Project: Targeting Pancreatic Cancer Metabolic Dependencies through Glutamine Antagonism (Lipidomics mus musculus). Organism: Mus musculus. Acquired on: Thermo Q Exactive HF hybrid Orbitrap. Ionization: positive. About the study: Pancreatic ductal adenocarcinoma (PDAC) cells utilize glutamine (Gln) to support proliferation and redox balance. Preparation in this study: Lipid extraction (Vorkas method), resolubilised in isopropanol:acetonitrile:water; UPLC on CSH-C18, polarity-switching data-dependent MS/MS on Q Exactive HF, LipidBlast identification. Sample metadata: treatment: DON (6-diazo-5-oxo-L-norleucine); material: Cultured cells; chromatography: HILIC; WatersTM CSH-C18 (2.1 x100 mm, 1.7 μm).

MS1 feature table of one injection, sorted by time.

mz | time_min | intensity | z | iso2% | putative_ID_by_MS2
912.9653 | 1.28 | 2.7e5 | - | - |
654.0687 | 1.28 | 2.6e5 | - | - |
628.9586 | 1.28 | 2.5e5 | - | - |
964.9789 | 1.28 | 2.4e5 | - | - |
450.9365 | 1.28 | 2.4e5 | - | - |
926.9806 | 1.28 | 2.4e5 | - | - |
356.0455 | 1.28 | 2.3e5 | - | - |
696.9461 | 1.28 | 2.3e5 | - | - |
614.9429 | 1.28 | 2.2e5 | - | - |
668.0842 | 1.28 | 2.2e5 | - | - |
554.9636 | 1.28 | 2.1e5 | - | - |
375.2140 | 1.28 | 2.1e5 | 1 | - |
778.9490 | 1.28 | 2.0e5 | - | - |
898.9497 | 1.28 | 2.0e5 | - | - |
477.3799 | 1.56 | 5.7e5 | 1 | 4 |
376.2594 | 1.56 | 4.3e5 | 1 | 3 |
463.3641 | 1.56 | 4.2e5 | 1 | 4 |
393.2859 | 1.56 | 2.4e5 | 1 | 2 |
376.3573 | 1.66 | 9.6e5 | 1 | 3 |
357.1469 | 1.71 | 3.5e5 | 1 | 4 |
371.1627 | 1.88 | 4.4e5 | 1 | 5 |
420.3319 | 1.93 | 5.4e5 | 1 | 3 |
643.5701 | 2.04 | 9.7e5 | 1 | 29 |
667.6144 | 2.04 | 8.4e5 | 1 | 11 |
653.5987 | 2.04 | 7.4e5 | 1 | 10 |
670.5887 | 2.04 | 4.8e5 | 1 | 13 |
385.1784 | 2.10 | 2.6e5 | 1 | 5 |
351.1561 | 2.14 | 2.0e5 | 1 | 10 |
371.2481 | 2.56 | 6.3e5 | 1 | 4 |
723.6761 | 2.62 | 3.1e6 | 1 | 14 |
709.6606 | 2.62 | 2.7e6 | 1 | 14 |
699.6322 | 2.62 | 1.8e6 | 1 | 26 |
726.6504 | 2.62 | 7.5e5 | 1 | 13 |
767.7021 | 2.62 | 4.4e5 | 1 | 15 |
496.3397 | 2.73 | 7.9e5 | 1 | 4 |
504.3373 | 2.82 | 4.5e5 | 1 | 8 |
529.3994 | 2.84 | 1.4e6 | 1 | 5 |
551.3814 | 2.84 | 2.0e5 | 1 | 4 |
522.3557 | 2.87 | 6.6e5 | 1 | 5 |
455.1884 | 2.87 | 2.1e5 | 1 | - |
480.3450 | 3.04 | 2.2e5 | 1 | 3 |
360.3623 | 3.15 | 1.8e6 | 1 | 4 | C25H46N [M]+
482.3605 | 3.15 | 1.4e6 | 1 | 4 |
401.2661 | 3.15 | 5.3e5 | 1 | 3 |
438.2979 | 3.19 | 2.0e5 | 1 | - |
420.3318 | 3.22 | 9.4e5 | 1 | 3 |
461.3583 | 3.22 | 2.1e5 | 1 | 4 |
508.3763 | 3.26 | 1.1e6 | 1 | 5 |
440.3150 | 3.28 | 8.5e5 | 1 | 3 |
385.2922 | 3.37 | 3.0e5 | 1 | - |
466.3287 | 3.43 | 4.0e5 | 1 | - |
403.2323 | 3.43 | 2.2e5 | - | - |
360.3618 | 3.50 | 3.3e8 | 1 | 4 | C25H46N [M]+
779.7375 | 3.50 | 2.6e5 | - | - |
520.3684 | 3.54 | 2.1e5 | - | - |
403.2813 | 3.56 | 3.5e5 | 1 | - |
524.3712 | 3.63 | 1.2e6 | 1 | 4 |
546.3531 | 3.63 | 2.0e5 | 1 | - |
350.3055 | 3.72 | 2.2e5 | - | - |
403.2819 | 3.79 | 4.5e5 | 1 | 3 |
482.3243 | 3.79 | 2.1e5 | 1 | 4 |
369.3475 | 3.83 | 4.9e5 | 1 | 2 |
374.3782 | 3.96 | 2.8e5 | 1 | 3 |
379.2819 | 3.99 | 6.9e5 | 1 | 2 |
510.3920 | 4.12 | 3.7e5 | 1 | 5 |
511.2829 | 4.14 | 2.3e5 | 1 | 4 |
351.2869 | 4.34 | 2.2e5 | 1 | - |
413.3236 | 4.36 | 2.9e6 | 1 | 3 |
391.3415 | 4.36 | 9.7e5 | 1 | 3 |
408.3684 | 4.36 | 2.1e5 | 1 | - |
902.3949 | 4.43 | 2.1e5 | 1 | 19 |
391.2842 | 4.45 | 2.7e5 | 1 | - |
537.8791 | 4.47 | 5.4e5 | 1 | 4 |
388.3937 | 4.49 | 1.5e6 | 1 | 4 |
439.3394 | 4.49 | 1.2e6 | 1 | 4 |
417.3575 | 4.49 | 3.7e5 | 1 | 4 |
371.3156 | 4.49 | 2.1e5 | 1 | 4 |
352.3211 | 4.51 | 3.7e5 | 1 | 3 |
350.3031 | 4.64 | 7.4e5 | 1 | 3 |
655.5853 | 4.82 | 6.2e5 | 1 | 10 |
383.3130 | 4.84 | 2.0e5 | 1 | - |
362.3416 | 4.89 | 7.5e5 | 1 | 3 |
365.3023 | 4.93 | 1.0e7 | 1 | 3 |
707.6160 | 4.95 | 3.5e5 | 1 | 13 |
383.2038 | 4.95 | 2.2e5 | - | - |
397.3786 | 4.97 | 3.7e5 | 1 | 3 |
425.3735 | 4.97 | 2.0e5 | 1 | - |
391.2842 | 5.33 | 3.2e6 | 1 | 3 |
413.2662 | 5.33 | 1.1e6 | 1 | 4 |
449.3376 | 5.33 | 5.3e5 | 1 | 4 |
478.3891 | 5.33 | 2.4e5 | 1 | 5 |
401.3410 | 5.44 | 8.3e5 | 1 | 3 |
793.6316 | 5.44 | 3.7e5 | 1 | 10 |
823.6574 | 5.44 | 2.1e5 | 1 | - |
371.3153 | 5.46 | 4.8e7 | 1 | 3 | Di(2-ethylhexyl) adipate, C22H42O4 [M+H]+
393.2971 | 5.46 | 1.4e7 | 1 | 3 |
763.6057 | 5.46 | 3.9e6 | 1 | 13 |
388.3418 | 5.46 | 2.2e6 | 1 | 3 |
429.3685 | 5.46 | 1.5e6 | 1 | 4 |
458.4201 | 5.46 | 1.2e6 | 1 | 4 |
458.4717 | 5.46 | 7.0e5 | 1 | 9 |
416.3731 | 5.46 | 6.5e5 | 1 | - |
409.2712 | 5.46 | 5.8e5 | 1 | 6 |
430.3889 | 5.46 | 4.5e5 | 1 | - |
472.4359 | 5.46 | 3.6e5 | 1 | - |
758.6506 | 5.46 | 2.5e5 | - | - |
444.4044 | 5.46 | 2.5e5 | 1 | - |
353.3025 | 5.55 | 3.2e5 | 1 | - |
354.3365 | 5.73 | 8.4e5 | 1 | 3 |
441.3551 | 5.75 | 1.3e6 | 1 | 4 |
419.3731 | 5.75 | 4.1e5 | 1 | 3 |
360.3235 | 5.77 | 2.8e5 | 1 | - |
396.3948 | 5.77 | 2.8e5 | 1 | - |
449.2657 | 5.97 | 3.5e5 | 1 | 9 |
364.3573 | 6.01 | 6.8e5 | 1 | 3 |
425.3778 | 6.18 | 6.5e5 | 1 | 5 |
460.4149 | 6.18 | 5.5e5 | 1 | 5 |
501.4416 | 6.18 | 5.0e5 | 1 | 7 |
367.3182 | 6.40 | 3.4e6 | 1 | 2 |
711.6477 | 6.40 | 2.2e5 | 1 | 11 |
360.3237 | 6.62 | 2.1e5 | 1 | 3 |
650.4764 | 6.64 | 2.1e5 | 1 | 8 |
676.4919 | 6.90 | 3.3e5 | 1 | 9 |
838.5596 | 7.19 | 2.3e5 | 1 | 14 |
676.4916 | 7.60 | 2.7e5 | 1 | 9 |
366.3729 | 7.71 | 1.8e6 | 1 | 3 |
702.5073 | 7.86 | 3.2e5 | 1 | 11 |
477.2968 | 7.95 | 2.1e5 | 1 | 7 |
876.5598 | 8.41 | 2.8e5 | 1 | 14 |
852.5598 | 8.48 | 2.0e5 | 1 | 15 |
675.5434 | 8.61 | 8.2e5 | 1 | 8 |
902.5750 | 8.63 | 4.7e5 | 1 | 16 |
625.5190 | 8.63 | 2.0e5 | 1 | 12 |
907.5302 | 8.65 | 2.6e5 | 1 | 17 |
678.5068 | 8.76 | 3.4e6 | 1 | 10 | PC 28:0, C36H72NO8P [M+H]+
700.4885 | 8.76 | 3.8e5 | 1 | 9 |
701.5596 | 8.98 | 1.6e6 | 1 | 10 | SM 34:2;O2, C39H77N2O6P [M+H]+
723.5411 | 8.98 | 4.1e5 | 1 | 10 |
704.5225 | 9.09 | 4.8e6 | 1 | 11 | PC 30:1, C38H74NO8P [M+H]+
726.5041 | 9.09 | 5.9e5 | 1 | 9 |
537.8788 | 9.22 | 2.2e5 | 1 | - |
754.5381 | 9.24 | 4.4e5 | 1 | 12 |
701.5596 | 9.30 | 2.3e5 | 1 | 10 |
730.5381 | 9.41 | 3.2e6 | 1 | 11 | PC 32:2, C40H76NO8P [M+H]+
752.5197 | 9.41 | 4.3e5 | 1 | 6 |
780.5535 | 9.57 | 5.5e5 | 1 | 13 |
531.4076 | 9.61 | 2.0e5 | 1 | 5 |
730.5381 | 9.80 | 1.9e6 | - | - | PC 32:2, C40H76NO8P [M+H]+
752.5198 | 9.80 | 2.4e5 | 1 | 10 |
732.5444 | 9.80 | 2.2e5 | 1 | 3 |
871.5695 | 9.85 | 2.2e5 | 1 | 16 |
689.5593 | 9.91 | 4.4e5 | 1 | 8 |
756.5537 | 10.00 | 5.4e5 | 1 | 12 |
704.5225 | 10.09 | 5.6e5 | 1 | 10 |
692.5227 | 10.09 | 4.2e5 | 1 | 11 |
780.5539 | 10.17 | 2.4e5 | 1 | 15 |
537.8785 | 10.33 | 1.7e6 | 1 | - |
533.8844 | 10.33 | 7.4e5 | 1 | 44 |
555.8890 | 10.33 | 6.9e5 | 1 | - |
597.9359 | 10.33 | 6.6e5 | 1 | - |
664.5276 | 10.33 | 6.1e5 | 1 | 9 |
578.9050 | 10.33 | 3.3e5 | - | - |
593.9054 | 10.33 | 3.2e5 | - | - |
593.9415 | 10.33 | 3.1e5 | - | - |
574.9106 | 10.33 | 2.0e5 | - | - |
718.5382 | 10.44 | 7.1e5 | 1 | 10 |
806.5692 | 10.44 | 2.0e5 | 1 | 13 |
836.5436 | 10.50 | 2.7e5 | 1 | - |
690.5433 | 10.70 | 4.7e5 | 1 | 11 |
854.5752 | 10.70 | 3.0e5 | 1 | 14 |
577.5187 | 10.70 | 2.5e5 | 1 | 11 |
859.5304 | 10.70 | 2.2e5 | 1 | 14 |
744.5536 | 10.78 | 4.5e5 | 1 | 12 |
740.5588 | 10.85 | 2.4e5 | 1 | 11 |
537.8784 | 10.95 | 2.0e5 | 1 | - |
904.5903 | 10.98 | 1.2e6 | 1 | 17 |
880.5905 | 10.98 | 7.4e5 | 1 | 14 |
909.5455 | 10.98 | 6.2e5 | 1 | 15 |
627.5346 | 10.98 | 5.7e5 | 1 | 13 |
603.5344 | 10.98 | 4.8e5 | 1 | 9 |
885.5458 | 10.98 | 3.7e5 | 1 | - |
887.5648 | 10.98 | 3.3e5 | 1 | 17 |
931.5274 | 10.98 | 2.7e5 | 1 | 18 |
716.5585 | 10.98 | 2.5e5 | 1 | 11 |
863.5640 | 10.98 | 2.3e5 | 1 | 17 |
756.5534 | 11.02 | 4.2e5 | 1 | 13 |
762.5275 | 11.04 | 5.3e5 | 1 | 11 |
730.5380 | 11.08 | 2.6e5 | 1 | 12 |
788.5432 | 11.15 | 3.7e5 | 1 | 12 |
806.5691 | 11.32 | 3.1e5 | 1 | 11 |
782.5692 | 11.32 | 3.0e5 | 1 | 14 |
756.5532 | 11.39 | 3.1e5 | 1 | 10 |
703.5745 | 11.41 | 1.3e7 | 1 | 10 |
725.5560 | 11.41 | 3.7e6 | 1 | 9 |
810.5339 | 11.41 | 2.6e5 | 1 | - |
741.5300 | 11.41 | 2.5e5 | 1 | - |
1428.1220 | 11.41 | 2.4e5 | 1 | 41 |
764.5907 | 11.56 | 3.2e5 | 1 | 11 |
537.8786 | 11.56 | 2.6e5 | 1 | 4 |
706.5380 | 11.58 | 4.4e6 | 1 | 10 | PC 30:0, C38H76NO8P [M+H]+
